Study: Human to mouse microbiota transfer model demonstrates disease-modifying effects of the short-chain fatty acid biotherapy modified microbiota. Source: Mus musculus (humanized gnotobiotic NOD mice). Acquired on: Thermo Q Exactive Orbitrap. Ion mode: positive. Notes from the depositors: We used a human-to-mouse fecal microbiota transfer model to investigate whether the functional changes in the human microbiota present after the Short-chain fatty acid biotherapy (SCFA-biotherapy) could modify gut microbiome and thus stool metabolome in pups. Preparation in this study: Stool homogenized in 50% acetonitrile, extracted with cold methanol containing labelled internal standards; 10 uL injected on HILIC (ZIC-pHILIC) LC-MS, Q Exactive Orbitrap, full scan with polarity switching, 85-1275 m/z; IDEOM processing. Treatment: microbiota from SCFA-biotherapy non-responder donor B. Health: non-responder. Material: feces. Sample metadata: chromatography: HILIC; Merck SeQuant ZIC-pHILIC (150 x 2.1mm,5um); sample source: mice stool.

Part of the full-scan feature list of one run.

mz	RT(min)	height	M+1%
204.033	11.18	4.1e6	-
412.146	11.18	3.1e6	-
282.109	11.18	2.3e6	-
298.114	11.18	1.9e6	-
278.150	11.18	1.7e6	-
209.093	11.18	1.5e6	-
152.071	11.18	1.1e6	-
231.087	11.20	1.8e6	-
203.103	11.20	1.4e6	-
363.155	11.20	1.2e6	-
202.072	11.20	1.1e6	-
387.185	11.20	1.1e6	-
178.108	11.21	2.2e6	-
165.103	11.21	1.8e6	-
266.160	11.21	1.6e6	-
220.138	11.21	1.1e6	-
333.103	11.21	1.1e6	-
322.189	11.23	3.5e6	-
265.155	11.23	2.6e6	-
368.154	11.23	1.9e6	-
243.134	11.23	1.5e6	-
197.102	11.23	1.2e6	-
321.076	11.24	1.4e6	-
240.109	11.24	1.1e6	-
433.182	11.26	1.2e6	-
522.212	11.26	1.1e6	-
409.171	11.26	1.1e6	-
211.095	11.26	1.1e6	-
236.129	11.28	3.4e6	-
272.136	11.28	3.2e6	-
191.103	11.28	2.5e6	-
188.103	11.28	1.9e6	-
172.097	11.28	1.2e6	-
273.096	11.28	1.1e6	-
195.113	11.29	3.4e6	-
158.093	11.29	2.4e6	-
302.208	11.29	2.2e6	-
180.087	11.29	1.7e6	-
280.165	11.29	1.5e6	-
379.199	11.29	1.3e6	-
